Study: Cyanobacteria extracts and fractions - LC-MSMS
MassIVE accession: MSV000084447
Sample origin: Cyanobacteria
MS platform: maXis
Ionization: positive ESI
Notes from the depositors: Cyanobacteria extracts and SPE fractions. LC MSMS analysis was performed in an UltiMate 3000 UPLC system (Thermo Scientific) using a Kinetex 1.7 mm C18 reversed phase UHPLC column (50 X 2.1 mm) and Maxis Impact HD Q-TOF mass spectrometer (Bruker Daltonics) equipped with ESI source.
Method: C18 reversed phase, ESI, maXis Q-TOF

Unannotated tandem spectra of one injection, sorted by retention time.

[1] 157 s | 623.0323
[623.031, 999] [558.015, 328] [541.007, 99]
[540.004, 953] [477.985, 344] [475.988, 202]
[457.976, 66] [455.982, 174] [415.964, 140]
[413.972, 127] [395.959, 48] [393.962, 210]
[353.944, 43] [351.950, 87] [331.942, 100]
[311.935, 44] [289.929, 81] [269.921, 56]

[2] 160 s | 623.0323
[623.032, 999] [558.015, 249] [541.006, 90]
[540.004, 894] [477.985, 264] [475.989, 179]
[457.980, 43] [455.981, 155] [415.966, 96]
[413.970, 94] [393.962, 162] [373.958, 40]
[351.951, 76] [331.942, 66] [289.930, 48]
[287.934, 36]

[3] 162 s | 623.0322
[623.031, 999] [558.015, 239] [541.006, 96]
[540.004, 781] [477.984, 300] [475.989, 183]
[457.979, 50] [455.983, 162] [415.967, 96]
[413.971, 103] [393.962, 174] [373.958, 41]
[353.945, 38] [351.950, 62] [333.939, 38]
[331.943, 113] [291.926, 48] [289.930, 52]

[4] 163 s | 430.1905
[430.190, 391] [410.186, 41] [371.170, 45]
[370.169, 216] [369.197, 42] [336.138, 98]
[335.136, 543] [301.105, 39] [269.145, 181]
[268.141, 999] [267.129, 41] [266.121, 176]
[253.115, 41] [252.115, 44] [242.126, 56]
[230.939, 38] [199.077, 106] [194.912, 52]

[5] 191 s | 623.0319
[623.031, 999] [558.015, 275] [541.003, 82]
[540.003, 792] [478.985, 36] [477.987, 276]
[475.990, 155] [457.977, 42] [455.982, 161]
[415.966, 114] [413.969, 110] [393.963, 172]
[353.947, 45] [351.950, 45] [331.943, 67]
[290.914, 39] [289.930, 44]

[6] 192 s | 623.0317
[623.031, 999] [558.015, 336] [541.006, 82]
[540.003, 835] [477.985, 347] [475.989, 205]
[457.979, 51] [455.982, 193] [415.966, 134]
[413.970, 117] [393.963, 177] [353.948, 38]
[351.949, 70] [331.943, 93] [329.949, 39]
[291.926, 37] [290.916, 43] [289.930, 66]

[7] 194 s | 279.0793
[279.079, 813] [236.968, 10] [220.041, 68]
[219.039, 574] [216.023, 12] [204.031, 51]
[202.030, 106] [201.026, 999] [197.021, 10]
[196.027, 17] [195.025, 105] [186.018, 20]
[183.014, 24] [177.012, 11] [173.029, 103]
[171.011, 18] [159.000, 13] [94.973, 17]

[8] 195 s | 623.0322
[623.031, 999] [558.013, 281] [541.004, 122]
[540.003, 883] [478.984, 41] [477.985, 317]
[475.991, 190] [457.982, 43] [455.982, 158]
[415.969, 102] [413.970, 130] [393.962, 142]
[351.952, 62] [331.943, 72] [289.928, 42]

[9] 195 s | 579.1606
[514.765, 42] [401.187, 44] [386.900, 43]
[344.858, 44] [319.076, 100] [304.174, 50]
[302.066, 196] [301.062, 999] [281.059, 56]
[261.093, 54] [222.959, 49] [214.968, 54]
[171.091, 41] [160.981, 45] [154.961, 89]
[136.947, 183]

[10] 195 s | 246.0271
[204.918, 59] [188.903, 73] [187.915, 54]
[186.980, 697] [186.905, 999] [184.912, 58]
[171.882, 178] [170.893, 72] [169.893, 55]
[168.969, 648] [168.894, 728] [166.899, 62]
[158.983, 659] [153.869, 396] [142.987, 209]
[140.971, 282] [124.973, 444] [88.919, 59]

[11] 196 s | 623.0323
[623.032, 999] [558.016, 287] [541.004, 102]
[540.004, 850] [477.985, 299] [475.990, 169]
[457.980, 39] [455.983, 158] [415.967, 99]
[413.970, 101] [393.964, 164] [353.945, 52]
[351.950, 55] [331.942, 81] [289.929, 54]

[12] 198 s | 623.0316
[623.031, 999] [558.017, 243] [541.008, 84]
[540.003, 752] [477.986, 279] [475.990, 169]
[457.980, 47] [455.982, 144] [415.965, 95]
[413.971, 103] [393.963, 147] [351.950, 48]
[331.943, 104] [289.931, 46]

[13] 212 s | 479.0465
[420.043, 20] [419.039, 112] [416.999, 34]
[401.031, 33] [379.051, 36] [378.051, 196]
[377.046, 999] [375.005, 34] [362.025, 28]
[360.039, 249] [359.034, 845] [356.995, 24]
[343.025, 18] [342.025, 79] [341.022, 438]
[324.016, 83] [323.012, 275] [287.108, 19]

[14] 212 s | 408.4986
[406.217, 16] [392.026, 28] [377.051, 19]
[367.057, 14] [365.053, 76] [359.998, 13]
[359.037, 23] [349.049, 20] [348.044, 157]
[347.040, 999] [341.020, 14] [330.037, 18]
[329.031, 183] [285.059, 15] [257.095, 19]
[172.971, 13] [154.960, 20] [136.948, 52]

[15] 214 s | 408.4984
[377.050, 35] [365.062, 37] [359.037, 37]
[348.042, 142] [347.040, 999] [329.949, 33]
[329.028, 94] [307.149, 35] [304.019, 34]
[289.118, 42] [285.064, 67] [269.085, 33]
[231.045, 54] [172.975, 60] [154.961, 155]
[152.922, 57] [149.071, 32] [136.947, 382]

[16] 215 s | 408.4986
[359.037, 68] [348.045, 145] [347.041, 999]
[330.035, 94] [329.147, 83] [329.036, 126]
[307.976, 66] [297.974, 114] [289.034, 67]
[268.938, 73] [198.970, 65] [176.976, 87]
[175.965, 67] [172.975, 86] [170.938, 76]
[154.959, 206] [136.947, 557] [109.035, 99]

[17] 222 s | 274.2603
[274.259, 999] [257.251, 45] [256.248, 154]
[188.946, 85] [176.977, 57] [172.930, 92]
[170.933, 130] [154.953, 54] [154.918, 62]
[152.973, 48] [152.920, 149] [131.064, 47]
[118.895, 55] [106.055, 70] [102.061, 72]
[100.044, 60] [88.043, 63] [74.897, 100]

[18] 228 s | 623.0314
[623.032, 999] [558.014, 249] [541.007, 96]
[540.003, 814] [477.985, 322] [475.991, 196]
[457.978, 48] [455.983, 187] [415.964, 127]
[413.970, 119] [393.963, 198] [373.957, 43]
[353.945, 49] [351.951, 53] [331.942, 103]
[290.915, 41] [289.930, 61] [269.922, 39]

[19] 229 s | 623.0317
[623.032, 999] [558.015, 283] [541.007, 116]
[540.003, 977] [477.984, 365] [475.989, 193]
[457.979, 53] [455.983, 178] [415.965, 106]
[413.970, 142] [393.963, 200] [353.946, 50]
[352.936, 42] [351.950, 75] [331.943, 102]
[311.935, 37] [289.930, 43] [269.924, 45]

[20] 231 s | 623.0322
[623.032, 999] [558.015, 227] [541.005, 91]
[540.004, 812] [477.984, 306] [475.989, 181]
[457.977, 55] [455.982, 142] [415.967, 110]
[413.972, 105] [393.963, 162] [353.947, 48]
[351.951, 55] [333.937, 40] [331.943, 92]
[291.926, 37] [289.930, 56]

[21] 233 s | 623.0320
[623.032, 999] [558.015, 269] [541.006, 79]
[540.003, 806] [477.985, 293] [475.990, 162]
[457.977, 43] [455.980, 148] [415.967, 82]
[413.971, 98] [393.964, 150] [351.950, 64]
[331.944, 91] [289.930, 54]

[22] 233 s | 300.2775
[238.964, 232] [236.970, 245] [222.987, 91]
[220.988, 899] [205.962, 199] [198.975, 90]
[180.962, 458] [176.958, 88] [164.983, 206]
[162.950, 498] [161.076, 83] [160.978, 999]
[154.997, 81] [146.972, 118] [142.964, 233]
[134.928, 146] [119.057, 105] [84.926, 242]

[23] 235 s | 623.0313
[623.032, 999] [558.015, 252] [541.009, 101]
[540.004, 820] [477.985, 313] [475.989, 171]
[457.980, 50] [455.984, 146] [415.966, 101]
[413.969, 101] [393.963, 168] [353.946, 42]
[351.951, 55] [331.943, 92] [289.932, 63]

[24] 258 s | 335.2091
[335.209, 540] [297.140, 65] [269.094, 60]
[268.090, 296] [251.065, 92] [239.085, 57]
[228.073, 58] [215.965, 86] [197.955, 89]
[196.937, 68] [179.944, 116] [178.928, 59]
[176.111, 69] [175.100, 999] [160.076, 176]
[159.065, 52] [134.929, 91] [101.918, 89]

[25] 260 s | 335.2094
[335.209, 505] [275.109, 78] [268.091, 356]
[251.065, 190] [215.968, 164] [201.065, 73]
[197.953, 328] [196.933, 74] [183.097, 85]
[179.944, 164] [178.924, 137] [176.105, 91]
[175.101, 999] [160.077, 176] [157.077, 89]
[134.929, 124] [106.036, 73] [101.918, 104]

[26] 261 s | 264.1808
[170.094, 79] [163.089, 102] [149.071, 181]
[147.092, 105] [145.074, 199] [142.061, 999]
[131.058, 137] [121.072, 143] [119.057, 111]
[107.055, 699] [105.039, 293] [105.015, 74]
[93.037, 176] [91.021, 212] [85.989, 101]
[81.035, 97] [79.020, 373] [78.986, 84]

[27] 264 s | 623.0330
[623.032, 999] [558.015, 251] [541.006, 87]
[540.004, 822] [477.985, 338] [475.990, 201]
[457.977, 49] [455.983, 144] [415.966, 117]
[413.970, 145] [393.963, 180] [351.952, 76]
[331.943, 100] [290.914, 39] [289.930, 56]

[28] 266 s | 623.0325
[623.032, 999] [558.016, 274] [541.006, 98]
[540.004, 838] [477.985, 344] [475.990, 183]
[457.979, 52] [455.983, 181] [415.966, 124]
[413.971, 131] [393.964, 179] [353.946, 44]
[351.951, 80] [331.944, 100] [289.930, 61]

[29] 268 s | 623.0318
[623.032, 999] [558.015, 294] [541.007, 111]
[540.004, 896] [477.985, 329] [475.991, 221]
[457.981, 55] [455.982, 168] [415.966, 152]
[413.970, 125] [395.958, 43] [393.963, 239]
[351.951, 71] [333.940, 41] [331.943, 97]
[290.914, 49] [289.929, 68] [269.923, 43]

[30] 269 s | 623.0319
[623.032, 999] [558.014, 272] [541.007, 76]
[540.004, 828] [477.984, 309] [475.990, 183]
[457.975, 47] [455.981, 155] [415.966, 106]
[413.970, 100] [393.963, 177] [353.948, 48]
[351.951, 63] [331.943, 91] [289.930, 46]
